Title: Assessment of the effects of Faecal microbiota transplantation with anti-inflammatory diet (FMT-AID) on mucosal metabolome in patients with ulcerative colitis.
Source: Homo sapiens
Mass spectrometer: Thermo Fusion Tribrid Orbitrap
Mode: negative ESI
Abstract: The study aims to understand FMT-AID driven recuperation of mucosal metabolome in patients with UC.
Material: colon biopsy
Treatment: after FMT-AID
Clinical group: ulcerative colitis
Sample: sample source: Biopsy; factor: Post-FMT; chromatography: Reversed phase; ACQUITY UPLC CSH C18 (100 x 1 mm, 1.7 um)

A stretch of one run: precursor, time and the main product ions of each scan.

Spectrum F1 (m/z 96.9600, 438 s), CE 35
m/z	Intensität
59.9146	1
78.9585	40
79.9568	35
86.9428	1
90.0476	1
96.9595	100

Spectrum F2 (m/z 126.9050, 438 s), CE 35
m/z	Intensität
75.0233	7
79.0634	7
79.8713	6
96.8824	7
126.9043	100

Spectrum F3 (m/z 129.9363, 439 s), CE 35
m/z	Intensität
58.9382	8
61.9879	100
88.0006	8
88.0399	21

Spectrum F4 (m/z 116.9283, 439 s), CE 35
m/z	Intensität
99.9252	100
100.9254	4
116.9278	90

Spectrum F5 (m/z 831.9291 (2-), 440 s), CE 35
m/z	Intensität
58.7467	9
67.0103	7
69.9295	8
75.2138	7
81.1949	9
92.5099	8
101.9627	9
116.8382	8
127.0507	14
128.0348	17
128.2435	9
138.0543	9
145.0608	21
156.5767	8
173.4676	86
178.6931	8
184.0714	11
195.7152	9
196.9976	8
328.2779	9
386.5511	9
390.2647	8
409.4921	10
628.3463	8
705.2507	10
785.8937	10
831.9234	100
988.1309	9
1481.3364	9

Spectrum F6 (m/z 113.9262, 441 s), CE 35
m/z	Intensität
65.0935	22
69.0947	24
77.0946	23
80.0819	23
97.9306	100
106.8577	22
113.9256	86

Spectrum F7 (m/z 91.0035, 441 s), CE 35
m/z	Intensität
50.4029	85
54.0710	100
76.8925	96

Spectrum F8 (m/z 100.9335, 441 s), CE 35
m/z	Intensität
58.7949	86
62.8120	76
63.8605	77
66.1044	100
66.1416	68
66.3529	76

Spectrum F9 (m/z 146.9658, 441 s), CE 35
m/z	Intensität
61.9879	100
67.8850	3
71.9456	3
100.9251	6
102.9314	21
102.9373	7
120.8538	3
129.0952	4
146.9650	4

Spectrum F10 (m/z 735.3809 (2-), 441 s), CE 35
m/z	Intensität
80.7070	3
81.7076	3
96.0083	4
98.0241	3
110.0241	3
114.0551	3
127.0503	2
128.0346	4
145.0975	7
167.0452	4
173.4658	3
184.0715	5
196.1446	6
198.1603	8
223.0824	3
241.0932	11
242.1500	56
253.0931	3
271.1036	3
394.2086	3
447.2216	3
534.2913	26
552.3015	6
702.8517	2
708.8549	4
717.3665	13
717.8605	7
726.3710	100
726.8729	12
735.3770	91

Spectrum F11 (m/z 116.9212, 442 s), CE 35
m/z	Intensität
99.9252	100
100.9254	5

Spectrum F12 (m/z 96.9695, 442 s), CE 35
m/z	Intensität
78.9585	99
79.9568	100

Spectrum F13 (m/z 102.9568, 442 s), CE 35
m/z	Intensität
58.5559	100
59.8309	98
61.1914	93

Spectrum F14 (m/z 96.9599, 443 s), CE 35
m/z	Intensität
53.8966	1
77.0332	1
78.9585	44
79.9568	39
81.0330	1
96.9595	100

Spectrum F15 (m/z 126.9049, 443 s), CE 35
m/z	Intensität
60.0335	6
70.0251	6
75.9963	5
126.9044	100

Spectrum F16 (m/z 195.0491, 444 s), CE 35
m/z	Intensität
78.9586	5
88.9448	10
96.9595	9
104.9285	77
107.0371	34
108.0404	62
109.0484	9
116.9277	7
132.9343	13
148.9177	6
150.0551	14
151.0586	100
168.9167	4
176.8942	25
177.9023	10
195.0484	29

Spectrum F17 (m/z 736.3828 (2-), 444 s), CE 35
m/z	Intensität
60.0409	7
71.2460	7
73.7533	7
96.0085	9
104.1186	7
104.6292	7
104.7990	7
116.0522	7
127.0508	7
128.0345	11
138.7977	7
145.0976	15
167.0461	9
173.3167	7
173.4636	21
173.4723	15
196.0456	7
196.1446	18
198.1597	15
241.0926	16
242.1499	85
243.1532	23
414.2987	8
488.9018	7
534.2903	21
535.2928	22
536.2923	8
552.2996	10
698.3249	16
717.8715	8
726.8727	69
727.3738	89
736.3812	100
783.7689	8
1000.7709	7
1291.0895	8

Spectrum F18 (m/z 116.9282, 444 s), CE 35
m/z	Intensität
99.9252	100
100.9254	4
116.9279	91

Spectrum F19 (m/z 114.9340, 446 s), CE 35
m/z	Intensität
67.9499	7
97.9309	100
99.1158	8
114.9334	83

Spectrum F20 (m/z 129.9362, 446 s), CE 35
m/z	Intensität
51.8201	10
59.2373	9
61.6251	8
61.9878	100
62.0721	8
63.8593	7
74.4732	8
78.6835	9
88.0399	17

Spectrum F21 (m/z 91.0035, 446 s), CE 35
m/z	Intensität
51.0053	100
60.6890	88
68.4999	76
71.2167	72
71.6563	77
72.1061	75
73.4155	84

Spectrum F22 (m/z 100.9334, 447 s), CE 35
m/z	Intensität
52.5502	83
74.4352	79
75.7238	73
81.0825	98
93.4800	100

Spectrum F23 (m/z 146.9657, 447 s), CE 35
m/z	Intensität
61.9879	100
100.9253	7
100.9329	5
102.9314	27
134.9249	4

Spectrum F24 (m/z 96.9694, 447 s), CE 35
m/z	Intensität
78.9585	100
79.9568	73
82.8750	2

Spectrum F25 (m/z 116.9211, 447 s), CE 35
m/z	Intensität
99.9252	100
100.9253	4

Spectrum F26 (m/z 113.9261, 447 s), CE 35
m/z	Intensität
55.4783	20
56.6680	21
97.9309	100
108.8088	21
113.9254	74

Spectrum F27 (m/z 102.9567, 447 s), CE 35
m/z	Intensität
75.0922	79
79.1874	96
79.9789	97
81.7958	100
86.2325	84

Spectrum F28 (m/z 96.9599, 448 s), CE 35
m/z	Intensität
62.9150	1
64.0807	1
78.9585	45
79.9568	40
84.0968	1
95.0889	1
96.9595	100

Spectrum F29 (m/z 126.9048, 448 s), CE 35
m/z	Intensität
52.8699	6
53.8110	6
56.9590	6
73.4698	6
83.0895	6
90.1284	7
120.5136	6
126.9044	100

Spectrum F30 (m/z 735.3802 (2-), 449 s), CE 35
m/z	Intensität
57.0140	10
57.4854	14
68.6947	12
78.0926	14
86.2283	11
98.0892	12
138.5966	14
145.0977	13
173.4639	32
173.4729	23
193.3391	14
242.1499	68
268.1385	13
290.0450	13
330.7372	13
368.9969	12
396.5006	11
403.2954	12
406.4939	12
534.2908	23
726.3716	100
735.3762	78
785.8534	12
806.0740	15
981.1014	13
1179.1052	17
